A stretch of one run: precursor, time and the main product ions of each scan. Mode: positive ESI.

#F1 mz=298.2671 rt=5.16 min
m=121.1184 i=25 | m=139.1114 i=24 | m=171.1385 i=24 | m=208.9477 i=26 | m=209.1491 i=29 | m=238.1551 i=25 | m=240.2236 i=21 | m=250.2501 i=39 | m=255.1033 i=27 | m=257.2440 i=25 | m=257.2663 i=26 | m=258.2506 i=22 | m=275.2595 i=28 | m=280.2608 i=100 | m=281.2643 i=43 | m=283.1680 i=21 | m=286.0758 i=24 | m=298.2688 i=23

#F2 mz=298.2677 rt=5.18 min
m=95.8672 i=18 | m=107.0764 i=20 | m=161.0941 i=18 | m=167.1394 i=19 | m=179.1374 i=21 | m=189.1623 i=23 | m=243.1259 i=18 | m=243.1786 i=29 | m=249.0896 i=21 | m=250.2523 i=18 | m=262.1803 i=25 | m=262.2447 i=24 | m=276.2675 i=29 | m=278.2593 i=19 | m=280.2639 i=100 | m=281.2726 i=21 | m=283.0741 i=19 | m=283.1344 i=22

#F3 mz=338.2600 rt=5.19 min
m=89.9514 i=66 | m=109.1106 i=100 | m=133.1046 i=53 | m=151.0769 i=67 | m=191.0999 i=72 | m=205.1131 i=53 | m=206.1348 i=64 | m=211.1283 i=55 | m=215.1826 i=62 | m=237.1119 i=62 | m=250.1335 i=56 | m=251.2018 i=61 | m=303.0861 i=75 | m=311.1466 i=64 | m=318.1511 i=59 | m=320.3559 i=62 | m=335.2230 i=55 | m=338.2632 i=97

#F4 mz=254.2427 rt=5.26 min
m=95.1009 i=31 | m=168.9248 i=26 | m=171.0344 i=38 | m=217.1983 i=32 | m=223.1015 i=25 | m=224.2357 i=21 | m=237.1781 i=35 | m=254.2463 i=100

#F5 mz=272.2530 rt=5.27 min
m=76.9799 i=23 | m=95.0835 i=27 | m=109.1023 i=26 | m=110.1066 i=24 | m=133.0840 i=25 | m=159.0594 i=28 | m=161.0184 i=23 | m=165.0898 i=28 | m=192.1855 i=37 | m=212.1331 i=23 | m=224.2326 i=34 | m=225.2332 i=29 | m=236.2423 i=26 | m=237.2498 i=24 | m=247.0144 i=23 | m=254.2446 i=100 | m=255.2569 i=66 | m=256.2458 i=24

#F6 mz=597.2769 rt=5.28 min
m=96.0856 i=29 | m=97.1008 i=27 | m=124.9131 i=26 | m=129.0645 i=28 | m=171.0969 i=21 | m=175.9736 i=23 | m=191.1082 i=23 | m=245.0820 i=21 | m=245.1412 i=21 | m=314.8405 i=21 | m=397.1304 i=26 | m=425.2776 i=23 | m=540.2057 i=22 | m=574.6559 i=32 | m=574.9803 i=38 | m=578.4169 i=21 | m=583.3194 i=28 | m=595.3398 i=100

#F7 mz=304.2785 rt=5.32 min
m=82.0067 i=22 | m=91.0572 i=24 | m=93.0739 i=26 | m=121.0988 i=20 | m=136.1182 i=36 | m=223.1135 i=23 | m=226.1053 i=23 | m=228.1030 i=23 | m=231.2036 i=23 | m=250.2439 i=20 | m=257.2314 i=23 | m=260.1444 i=26 | m=268.1634 i=27 | m=268.2625 i=70 | m=269.2678 i=45 | m=270.8296 i=23 | m=286.2760 i=100 | m=287.2740 i=21

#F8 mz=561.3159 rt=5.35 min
m=125.0949 i=31 | m=213.1120 i=24 | m=227.1271 i=31 | m=245.1371 i=28 | m=355.2110 i=43 | m=363.2095 i=24 | m=373.2219 i=81 | m=385.2238 i=26 | m=387.2343 i=47 | m=401.2133 i=40 | m=415.2291 i=41 | m=416.2245 i=28 | m=525.3087 i=68 | m=526.3021 i=30 | m=526.3149 i=27 | m=543.3235 i=100 | m=544.3220 i=26 | m=559.3325 i=62

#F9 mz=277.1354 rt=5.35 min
m=99.0502 i=88 | m=115.0735 i=54 | m=117.0655 i=54 | m=135.0497 i=98 | m=138.1295 i=100 | m=147.9569 i=89 | m=164.1092 i=51 | m=173.0707 i=77 | m=177.0127 i=84 | m=177.1663 i=75 | m=195.1047 i=56 | m=227.1029 i=72 | m=230.1485 i=58 | m=238.7636 i=89 | m=252.1743 i=74 | m=258.1609 i=54 | m=275.1306 i=56 | m=275.1570 i=79

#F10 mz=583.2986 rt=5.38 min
m=171.1299 i=27 | m=171.1541 i=35 | m=221.1200 i=32 | m=224.1342 i=28 | m=226.9440 i=34 | m=263.0414 i=39 | m=265.1406 i=31 | m=267.1733 i=33 | m=271.1931 i=29 | m=360.1473 i=29 | m=399.2114 i=31 | m=415.2402 i=32 | m=498.4847 i=38 | m=513.0450 i=27 | m=537.2674 i=34 | m=539.3085 i=27 | m=580.3511 i=32 | m=581.3572 i=100

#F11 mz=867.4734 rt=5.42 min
m=128.9990 i=8 | m=155.9795 i=7 | m=177.0515 i=9 | m=207.0962 i=8 | m=243.0857 i=8 | m=322.1648 i=8 | m=418.0762 i=7 | m=445.1192 i=10 | m=451.2669 i=8 | m=533.8270 i=8 | m=606.3420 i=8 | m=657.3624 i=8 | m=723.5432 i=10 | m=724.3972 i=13 | m=767.9498 i=9 | m=769.5059 i=8 | m=841.4298 i=7 | m=867.4850 i=100

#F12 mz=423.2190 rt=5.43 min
m=111.0401 i=26 | m=119.0834 i=27 | m=121.1009 i=37 | m=167.0931 i=31 | m=186.1116 i=27 | m=241.1346 i=44 | m=267.1604 i=25 | m=277.1417 i=26 | m=288.1602 i=31 | m=307.3353 i=28 | m=308.1174 i=33 | m=332.7497 i=32 | m=334.9025 i=34 | m=357.1960 i=25 | m=412.1921 i=30 | m=421.1866 i=27 | m=421.2313 i=100 | m=421.2557 i=92

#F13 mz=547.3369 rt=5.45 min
m=125.1000 i=33 | m=130.8911 i=34 | m=197.0305 i=34 | m=245.1335 i=54 | m=267.2124 i=35 | m=279.1631 i=50 | m=323.1300 i=47 | m=359.2399 i=48 | m=406.2693 i=37 | m=431.2705 i=55 | m=457.1118 i=33 | m=476.2313 i=36 | m=510.3823 i=34 | m=511.2907 i=34 | m=511.3351 i=40 | m=529.3420 i=42 | m=530.3450 i=100 | m=545.3484 i=79

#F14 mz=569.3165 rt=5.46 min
m=123.0426 i=45 | m=199.0977 i=36 | m=245.1380 i=100 | m=277.0124 i=38 | m=283.1144 i=43 | m=322.1790 i=43 | m=356.2111 i=40 | m=368.1727 i=43 | m=391.1953 i=55 | m=401.2103 i=41 | m=459.2591 i=49 | m=500.4598 i=45 | m=533.2889 i=41 | m=533.8109 i=44 | m=566.3507 i=47 | m=566.3839 i=38 | m=567.2763 i=58 | m=567.3448 i=65

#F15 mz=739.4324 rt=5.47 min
m=125.0266 i=41 | m=137.0603 i=40 | m=171.1100 i=51 | m=173.1389 i=44 | m=210.1405 i=41 | m=233.9658 i=43 | m=311.8353 i=46 | m=335.2214 i=49 | m=401.2343 i=49 | m=417.2464 i=41 | m=461.2533 i=47 | m=483.3725 i=43 | m=534.2042 i=41 | m=666.4207 i=47 | m=735.4125 i=81 | m=736.4059 i=100 | m=737.3806 i=59 | m=737.4283 i=63

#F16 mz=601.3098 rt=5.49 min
m=109.0980 i=25 | m=123.0801 i=24 | m=125.0999 i=27 | m=147.0479 i=26 | m=232.2031 i=27 | m=341.0750 i=28 | m=365.1450 i=24 | m=379.2300 i=25 | m=397.2205 i=43 | m=399.2509 i=24 | m=413.2181 i=53 | m=416.2359 i=28 | m=443.2618 i=26 | m=479.2412 i=25 | m=583.3078 i=100 | m=585.3702 i=27 | m=599.3098 i=29 | m=599.3611 i=38

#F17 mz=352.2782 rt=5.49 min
m=120.0888 i=24 | m=207.1303 i=19 | m=231.2063 i=17 | m=259.2039 i=17 | m=273.1729 i=14 | m=281.1217 i=13 | m=285.1371 i=16 | m=297.2239 i=20 | m=299.1727 i=27 | m=305.1406 i=24 | m=307.2024 i=16 | m=317.2214 i=19 | m=333.2024 i=22 | m=335.2227 i=15 | m=350.2051 i=49 | m=350.2483 i=24 | m=350.3189 i=20 | m=352.2833 i=100

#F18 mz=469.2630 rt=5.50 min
m=167.1157 i=27 | m=200.1183 i=30 | m=219.0618 i=27 | m=219.7841 i=23 | m=236.1259 i=27 | m=257.0938 i=27 | m=283.1577 i=27 | m=301.2142 i=28 | m=305.1337 i=31 | m=309.1870 i=34 | m=347.1114 i=25 | m=382.6952 i=29 | m=398.1739 i=26 | m=462.1166 i=25 | m=466.7705 i=25 | m=467.2523 i=65 | m=467.7462 i=51 | m=469.2671 i=100

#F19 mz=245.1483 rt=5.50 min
m=105.0716 i=32 | m=135.0866 i=42 | m=154.0761 i=37 | m=155.1403 i=44 | m=187.1501 i=32 | m=200.0197 i=30 | m=211.1369 i=27 | m=213.1051 i=46 | m=216.0293 i=42 | m=229.0686 i=32 | m=243.0838 i=43 | m=245.1490 i=100

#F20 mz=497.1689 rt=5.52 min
m=159.8484 i=98 | m=173.1386 i=86 | m=234.1511 i=83 | m=239.0987 i=68 | m=246.9203 i=68 | m=269.1938 i=79 | m=289.1505 i=75 | m=310.1745 i=75 | m=338.0966 i=71 | m=351.2469 i=73 | m=439.3884 i=70 | m=441.3305 i=87 | m=442.3053 i=73 | m=451.9090 i=84 | m=463.2937 i=76 | m=469.6515 i=86 | m=494.2828 i=73 | m=495.2867 i=100

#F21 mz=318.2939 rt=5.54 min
m=135.0658 i=16 | m=155.1427 i=15 | m=162.0376 i=20 | m=177.0946 i=16 | m=225.1424 i=16 | m=229.1226 i=18 | m=235.8935 i=15 | m=235.9791 i=21 | m=238.1211 i=24 | m=252.2658 i=16 | m=253.2721 i=17 | m=264.9687 i=20 | m=281.2485 i=15 | m=282.2773 i=24 | m=284.2036 i=14 | m=300.2886 i=43 | m=301.2842 i=15 | m=318.2982 i=100

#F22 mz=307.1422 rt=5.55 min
m=105.0675 i=48 | m=134.9802 i=37 | m=151.0792 i=35 | m=177.1211 i=33 | m=189.1102 i=31 | m=189.1731 i=36 | m=191.1107 i=39 | m=199.0863 i=28 | m=245.0755 i=31 | m=259.0505 i=31 | m=261.0726 i=34 | m=272.8671 i=31 | m=272.9230 i=36 | m=291.1943 i=78 | m=292.1910 i=28 | m=305.1114 i=31 | m=305.1688 i=91 | m=307.1451 i=100

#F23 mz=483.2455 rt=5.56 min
m=137.0625 i=76 | m=150.1316 i=84 | m=177.1689 i=78 | m=221.0799 i=81 | m=233.0775 i=100 | m=237.1364 i=76 | m=239.1328 i=84 | m=258.9226 i=83 | m=261.1147 i=88 | m=267.1212 i=97 | m=277.1780 i=76 | m=295.2338 i=90 | m=318.1333 i=76 | m=337.1681 i=88 | m=378.2039 i=83 | m=409.0822 i=97 | m=436.9766 i=78 | m=481.1868 i=78

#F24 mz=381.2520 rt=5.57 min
m=100.0471 i=49 | m=111.9690 i=46 | m=156.0814 i=46 | m=156.9853 i=50 | m=160.9956 i=50 | m=165.0309 i=48 | m=193.1192 i=91 | m=197.0528 i=46 | m=208.1716 i=49 | m=303.1761 i=53 | m=338.3020 i=44 | m=343.2289 i=40 | m=359.2112 i=41 | m=361.7052 i=42 | m=370.1842 i=58 | m=379.2043 i=41 | m=379.2502 i=57 | m=381.2511 i=100

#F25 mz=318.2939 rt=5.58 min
m=107.9578 i=33 | m=144.8480 i=26 | m=167.1858 i=26 | m=172.0564 i=32 | m=177.0896 i=25 | m=185.0948 i=29 | m=191.1798 i=28 | m=222.1157 i=23 | m=241.2552 i=30 | m=252.2681 i=25 | m=265.2769 i=23 | m=274.1743 i=30 | m=274.8470 i=24 | m=275.1209 i=25 | m=282.2739 i=51 | m=300.2902 i=100 | m=301.2877 i=42 | m=316.3185 i=31

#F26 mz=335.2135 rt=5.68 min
m=107.0187 i=34 | m=147.0769 i=100 | m=157.0126 i=63 | m=181.1221 i=49 | m=217.1131 i=58 | m=221.1051 i=47 | m=221.1554 i=39 | m=224.7782 i=75 | m=249.9415 i=59 | m=277.1414 i=46 | m=277.2143 i=44 | m=292.1673 i=53 | m=293.1342 i=100 | m=315.2783 i=51 | m=317.0939 i=58 | m=317.2108 i=46 | m=333.1986 i=85 | m=333.2433 i=47

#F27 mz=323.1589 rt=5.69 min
m=91.1141 i=11 | m=93.0296 i=13 | m=107.0640 i=11 | m=118.0452 i=14 | m=128.0669 i=12 | m=133.0630 i=12 | m=141.0689 i=12 | m=165.0692 i=11 | m=166.1681 i=13 | m=178.0999 i=13 | m=203.0941 i=11 | m=204.1222 i=13 | m=259.1613 i=12 | m=269.1352 i=11 | m=308.2959 i=13 | m=321.1101 i=31 | m=321.1975 i=17 | m=323.1617 i=100

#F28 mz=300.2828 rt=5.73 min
m=105.0370 i=17 | m=112.1207 i=18 | m=163.1087 i=18 | m=167.0879 i=15 | m=172.1816 i=17 | m=177.1769 i=18 | m=221.2236 i=18 | m=230.9826 i=16 | m=239.1729 i=13 | m=252.2534 i=15 | m=263.0706 i=15 | m=264.2114 i=13 | m=280.8350 i=14 | m=281.2120 i=15 | m=282.2142 i=22 | m=282.2785 i=100 | m=283.2819 i=22 | m=298.3198 i=19

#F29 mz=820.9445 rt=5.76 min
m=206.2405 i=69 | m=226.9649 i=71 | m=249.1932 i=70 | m=281.1719 i=70 | m=346.3296 i=76 | m=351.2734 i=70 | m=405.1816 i=67 | m=459.1949 i=73 | m=477.2654 i=76 | m=549.7117 i=83 | m=666.3535 i=70 | m=683.0727 i=73 | m=803.1976 i=69 | m=807.4224 i=67 | m=817.5036 i=99 | m=817.9077 i=69 | m=818.4694 i=100 | m=818.9155 i=74

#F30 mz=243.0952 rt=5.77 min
m=104.0580 i=98 | m=117.9608 i=22 | m=118.8574 i=25 | m=123.1175 i=90 | m=157.1223 i=82 | m=180.9559 i=100 | m=181.1246 i=84 | m=182.0902 i=43 | m=207.9015 i=88 | m=209.1920 i=41

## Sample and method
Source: Homo sapiens
MS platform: maXis
Sample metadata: material: skin swab; extract: ethanol-water (1:1); method: electrospray ionization (positive), C18 reverse phase, maXis Impact; clinical group: healthy
Project: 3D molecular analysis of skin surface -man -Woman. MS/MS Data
